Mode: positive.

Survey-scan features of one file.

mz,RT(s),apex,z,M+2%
171.992,294,6.1e0,-,-
158.005,295,1.7e1,-,-
159.968,295,1.1e1,-,-
169.979,296,1.1e1,-,-
115.975,296,7.1e0,-,-
677.209,296,2.7e1,-,-
225.080,296,1.5e1,-,-
115.964,297,1.2e1,-,-
803.220,298,1.4e1,-,-
251.195,298,7.1e0,-,-
467.053,298,7.1e0,-,-
347.080,298,3.6e1,-,-
100.509,299,1.1e1,-,-
595.179,299,3.4e1,-,-
372.131,299,4.1e0,-,-
141.963,301,3.7e1,-,-
142.968,302,1.1e1,-,-
569.327,303,3.2e1,-,-
624.283,303,1.3e1,-,-
182.198,303,1.1e1,-,-
100.010,303,4.1e0,-,-
114.972,304,1.2e1,-,-
509.139,304,3.8e1,-,-
115.967,304,1.2e1,-,-
559.185,304,5.1e0,-,-
117.938,305,1.0e1,-,-
169.976,306,1.2e1,-,-
177.055,306,1.1e1,-,-
112.959,307,1.6e1,-,-
102.090,307,4.4e0,-,-
186.962,307,3.9e1,-,-
569.198,307,3.3e1,-,-
159.965,307,1.3e1,-,-
787.215,309,3.7e1,-,-
199.987,309,4.1e0,-,-
169.985,310,1.8e1,-,-
594.272,310,2.4e1,-,-
158.002,312,1.5e1,-,-
114.970,312,1.1e1,-,-
186.959,313,3.3e1,-,-
520.206,313,1.4e1,-,-
341.125,313,9.6e0,-,-
105.033,314,1.2e1,-,-
117.964,314,6.1e0,-,-
401.161,314,1.3e1,-,-
303.904,314,5.1e0,-,-
182.982,315,1.2e1,-,-
565.139,315,7.0e0,-,-
102.090,315,4.9e0,-,-
139.990,316,9.1e0,-,-
114.978,316,7.5e0,-,-
159.973,316,1.3e1,-,-
112.968,317,5.1e0,-,-
140.998,317,4.1e0,-,-
525.132,318,3.1e1,-,-
633.105,318,2.1e1,-,-
509.140,318,1.5e1,-,-
330.082,318,1.4e1,-,-
757.217,318,2.5e1,-,-
154.989,318,1.3e1,-,-
145.928,318,8.4e0,-,-
546.053,319,1.4e1,-,-
117.961,319,5.1e0,-,-
507.127,319,3.0e1,-,-
191.145,320,1.5e1,-,-
186.962,321,3.1e1,-,-
195.139,321,2.4e1,-,-
145.934,322,9.1e0,-,-
520.242,323,2.4e1,-,-
130.010,323,7.5e0,-,-
835.262,324,1.6e1,-,-
141.963,324,3.4e1,-,-
341.140,324,4.1e0,-,-
110.020,325,1.8e1,-,-
112.516,325,4.1e0,-,-
114.971,327,8.1e0,-,-
111.520,327,6.1e0,-,-
751.202,327,4.1e0,-,-
659.205,327,2.9e1,-,-
139.999,327,4.1e0,-,-
102.027,330,6.1e0,-,-
755.257,331,2.8e1,-,-
495.144,331,2.4e1,-,-
111.986,331,1.3e1,-,-
714.192,332,9.6e0,-,-
111.520,332,6.1e0,-,-
112.513,332,4.1e0,-,-
516.156,332,3.8e1,-,-
241.890,332,9.1e0,-,-
775.166,332,8.9e0,-,-
592.206,333,1.4e1,-,-
169.985,333,1.2e1,-,-
715.198,333,1.5e1,-,-
317.254,334,1.1e1,-,-
143.960,334,8.6e0,-,-
110.019,335,1.7e1,-,-
115.967,336,1.3e1,-,-
130.014,336,7.4e0,-,-
145.958,336,4.1e0,-,-
139.994,337,1.0e1,-,-
112.520,338,4.1e0,-,-
236.166,338,5.1e0,-,-
112.016,339,2.2e1,-,-
139.990,339,1.4e1,-,-
102.015,339,7.5e0,-,-
519.248,340,5.1e0,-,-
111.983,340,2.3e1,-,-
111.990,341,1.2e1,-,-
100.512,342,1.4e1,-,-
112.953,343,9.2e0,-,-
581.150,344,5.1e0,-,-
401.163,344,3.0e0,-,-
158.001,344,2.0e1,-,-
772.239,344,1.7e1,-,-
207.158,345,6.1e0,-,-
186.961,345,3.4e1,-,-
143.967,346,6.1e0,-,-
110.020,347,1.6e1,-,-
111.985,347,1.6e1,-,-
154.997,347,1.5e1,-,-
112.960,348,1.2e1,-,-
130.010,349,1.3e1,-,-
139.986,349,8.3e0,-,-
111.988,349,2.5e1,-,-
111.524,350,6.1e0,-,-
100.508,351,1.2e1,-,-
115.968,352,1.5e1,-,-
114.972,352,1.0e1,-,-
112.964,352,1.0e1,-,-
137.969,353,6.1e0,-,-
121.029,354,1.4e1,-,-
145.922,354,5.5e0,-,-
1302.597,354,5.1e0,-,-
184.983,355,8.1e0,-,-
111.521,356,6.1e0,-,-
159.964,356,9.7e0,-,-
154.997,357,1.2e1,-,-
102.019,357,9.1e0,-,-
158.007,357,1.8e1,-,-
112.517,357,5.1e0,-,-
111.983,358,2.0e1,-,-
156.964,359,1.0e1,-,-
100.509,359,1.0e1,-,-
159.968,361,1.1e1,-,-
258.891,361,1.0e1,-,-
139.991,362,1.0e1,-,-
1048.719,362,8.1e0,-,-
169.984,363,1.1e1,-,-
171.989,363,9.0e0,-,-
1311.989,363,5.1e0,-,-
186.961,364,3.9e1,-,-
111.526,364,7.1e0,-,-
112.521,364,4.8e0,-,-
1461.481,365,1.2e1,-,-
114.972,365,1.1e1,-,-
142.961,365,4.1e0,-,-
102.011,366,6.1e0,-,-
140.999,366,5.0e0,-,-
671.223,366,1.5e1,-,-
145.931,367,1.4e1,-,-
241.891,367,1.7e1,-,-
184.974,368,8.1e0,-,-
112.520,368,5.1e0,-,-
159.972,368,8.6e0,-,-
144.987,368,7.3e0,-,-
112.963,370,7.7e0,-,-
894.334,370,3.0e0,-,-
186.965,370,3.7e1,-,-
102.016,370,7.1e0,-,-
110.017,371,1.4e1,-,-
143.964,371,1.0e1,-,-
142.964,372,7.1e0,-,-
557.169,373,3.1e1,-,-
111.985,373,2.1e1,-,-
139.992,374,1.4e1,-,-
824.353,374,7.1e0,-,-
557.182,374,2.6e1,-,-
130.012,374,7.1e0,-,-
111.519,375,9.1e0,-,-
112.521,375,8.1e0,-,-
112.017,376,3.0e1,-,-
113.020,376,8.9e0,-,-
144.987,376,5.1e0,-,-
102.090,376,5.1e0,-,-
689.221,377,3.1e1,-,-
161.138,377,1.3e1,-,-
131.973,378,5.5e0,-,-
301.258,378,1.2e1,-,-
399.206,378,1.1e1,-,-
481.318,379,1.7e1,-,-
113.024,380,5.1e0,-,-
115.968,380,1.6e1,-,-
149.027,380,5.1e0,-,-
111.988,381,1.9e1,-,-
158.005,382,2.1e1,-,-
130.007,382,7.1e0,-,-
117.934,382,6.1e0,-,-
824.306,383,2.1e1,-,-
258.902,383,5.1e0,-,-
547.291,384,2.7e1,-,-
177.057,384,2.4e1,-,-
110.020,384,1.7e1,-,-
159.970,384,1.6e1,-,-
823.323,384,4.1e0,-,-
171.991,384,1.2e1,-,-
154.986,384,1.2e1,-,-
391.290,384,3.0e0,-,-
559.171,385,2.2e1,-,-
145.930,385,1.5e1,-,-
725.220,385,4.1e0,-,-
143.039,385,4.1e0,-,-
110.524,386,3.0e0,-,-
419.097,387,2.2e1,-,-
139.993,387,8.5e0,-,-
102.092,387,5.1e0,-,-
321.185,387,5.1e0,-,-
479.135,387,3.0e0,-,-
158.003,388,1.8e1,-,-
100.509,388,1.3e1,-,-
112.016,388,2.8e1,-,-
110.019,388,2.0e1,-,-
112.522,388,4.1e0,-,-
182.986,389,1.4e1,-,-
130.006,389,8.1e0,-,-
142.959,390,5.1e0,-,-
158.006,390,2.1e1,-,-
100.514,390,7.1e0,-,-
199.178,390,2.0e0,-,-
169.985,391,1.6e1,-,-
111.990,391,1.3e1,-,-
111.523,391,1.0e1,-,-
108.961,391,3.0e0,-,-
156.973,392,1.3e1,-,-
110.522,392,3.0e0,-,-
114.975,393,1.2e1,-,-
113.017,393,6.1e0,-,-
149.954,393,7.3e0,-,-
223.991,393,4.1e0,-,-
171.992,394,1.0e1,-,-
117.936,394,8.1e0,-,-
143.959,394,6.1e0,-,-
169.981,395,1.6e1,-,-
111.525,395,5.1e0,-,-
143.043,395,4.1e0,-,-
146.981,396,3.0e0,-,-
125.982,396,3.0e0,-,-
101.507,396,3.0e0,-,-
800.315,396,1.0e1,-,-
750.324,396,3.0e0,-,-
154.998,397,2.4e1,-,-
145.931,397,1.3e1,-,-
114.974,397,9.1e0,-,-
144.980,397,4.1e0,-,-
690.353,398,3.0e0,-,-
185.990,399,6.1e0,-,-
158.008,399,1.9e1,-,-
102.013,399,8.0e0,-,-
100.015,399,4.1e0,-,-
804.253,400,2.0e0,-,-
130.009,401,1.4e1,-,-
241.889,401,1.2e1,-,-
117.959,401,5.1e0,-,-
199.985,401,8.1e0,-,-
102.093,401,5.1e0,-,-
116.973,402,4.1e0,-,-
137.987,403,7.1e0,-,-
100.018,404,5.1e0,-,-
159.971,404,1.4e1,-,-
114.970,405,1.4e1,-,-
169.982,405,1.6e1,-,-
117.966,406,8.1e0,-,-
143.039,406,4.1e0,-,-
101.013,406,3.0e0,-,-
154.988,407,1.3e1,-,-
142.974,407,6.1e0,-,-
124.958,407,4.1e0,-,-
112.963,408,1.4e1,-,-
149.960,408,5.1e0,-,-
113.016,408,4.1e0,-,-
146.989,408,3.0e0,-,-
110.020,408,1.7e1,-,-
185.991,408,4.1e0,-,-
137.960,409,7.1e0,-,-
184.985,409,9.1e0,-,-
100.012,409,4.1e0,-,-
102.013,410,1.1e1,-,-
141.959,410,3.6e1,-,-
158.007,411,1.9e1,-,-
179.004,411,3.0e0,-,-
932.099,412,2.0e0,-,-
159.960,413,1.1e1,-,-
130.008,414,1.0e1,-,-
111.520,416,1.1e1,-,-
111.988,416,2.4e1,-,-
143.057,417,4.1e0,-,-
169.981,418,1.5e1,-,-
114.974,418,1.3e1,-,-
130.010,418,7.1e0,-,-
102.036,418,6.1e0,-,-
127.967,418,5.1e0,-,-
599.314,418,3.5e1,-,-
126.960,418,6.1e0,-,-
112.966,419,1.0e1,-,-
143.963,419,8.1e0,-,-
110.019,419,1.9e1,-,-
581.320,420,4.1e0,-,-
176.977,420,4.1e0,-,-
273.074,420,3.0e0,-,-
236.950,421,9.1e0,-,-
172.000,421,1.0e1,-,-
545.272,421,5.1e0,-,-
110.976,421,3.0e0,-,-
112.018,423,3.6e1,-,-
126.954,423,4.1e0,-,-
159.971,424,1.1e1,-,-
144.978,424,3.0e0,-,-
171.996,425,1.4e1,-,-
114.973,425,9.8e0,-,-
158.006,425,1.6e1,-,-
1048.269,426,3.0e0,-,-
115.967,426,1.4e1,-,-
156.971,426,1.3e1,-,-
100.511,427,1.3e1,-,-
102.095,427,5.1e0,-,-
374.299,427,2.7e1,-,-
111.985,428,1.9e1,-,-
387.154,428,1.6e1,-,-
113.019,428,5.1e0,-,-
712.385,428,3.0e1,-,-
307.090,428,2.9e1,-,-
360.279,428,2.7e1,-,-
346.267,428,1.6e1,-,-
382.146,428,1.5e1,-,-
277.217,428,1.1e1,-,-
130.009,428,8.1e0,-,-
121.110,429,5.1e0,-,-
365.145,429,3.6e1,-,-
155.000,429,1.1e1,-,-
121.103,429,7.0e0,-,-
169.984,430,1.4e1,-,-
676.213,430,1.0e1,-,-
159.970,430,1.2e1,-,-
297.233,431,8.1e0,-,-
115.970,432,1.6e1,-,-
276.208,432,3.5e1,-,-
236.936,432,6.1e0,-,-
161.129,432,3.0e0,-,-
294.211,433,1.2e1,-,-
387.159,433,1.1e1,-,-
112.960,435,1.5e1,-,-
159.969,435,1.3e1,-,-
117.935,435,1.0e1,-,-
114.977,435,1.1e1,-,-
111.988,436,2.2e1,-,-
171.996,436,1.3e1,-,-
126.964,436,7.1e0,-,-
598.325,436,6.1e0,-,-
139.025,436,5.1e0,-,-
307.085,436,4.1e0,-,-
109.519,437,3.0e0,-,-
158.003,438,1.8e1,-,-
114.971,438,1.3e1,-,-
141.961,438,3.7e1,-,-
111.983,438,1.6e1,-,-
113.017,438,6.1e0,-,-
112.964,439,1.9e1,-,-
131.971,439,4.1e0,-,-
100.508,440,1.4e1,-,-
156.971,440,1.2e1,-,-
117.937,441,1.0e1,-,-
101.072,442,4.1e0,-,-
157.083,442,2.0e0,-,-
158.008,442,1.8e1,-,-
111.522,442,1.2e1,-,-
182.985,443,1.5e1,-,-
159.967,443,1.4e1,-,-
112.513,443,6.1e0,-,-
127.036,443,5.6e0,-,-
110.021,444,1.9e1,-,-
102.010,444,4.9e0,-,-
100.958,444,3.0e0,-,-
402.195,444,3.0e0,-,-
149.021,444,3.0e0,-,-
145.932,445,1.4e1,-,-
147.966,445,4.1e0,-,-
401.187,446,4.8e0,-,-
102.092,447,3.0e0,-,-
114.976,448,1.6e1,-,-
130.007,448,1.0e1,-,-
148.116,448,3.0e0,-,-
159.969,448,1.2e1,-,-
156.966,448,8.1e0,-,-
241.891,449,1.3e1,-,-
303.886,449,8.1e0,-,-
285.062,449,7.1e0,-,-
139.990,449,2.0e1,-,-
155.984,449,4.1e0,-,-
323.094,450,2.9e1,-,-
238.067,450,1.6e1,-,-
143.961,450,1.4e1,-,-
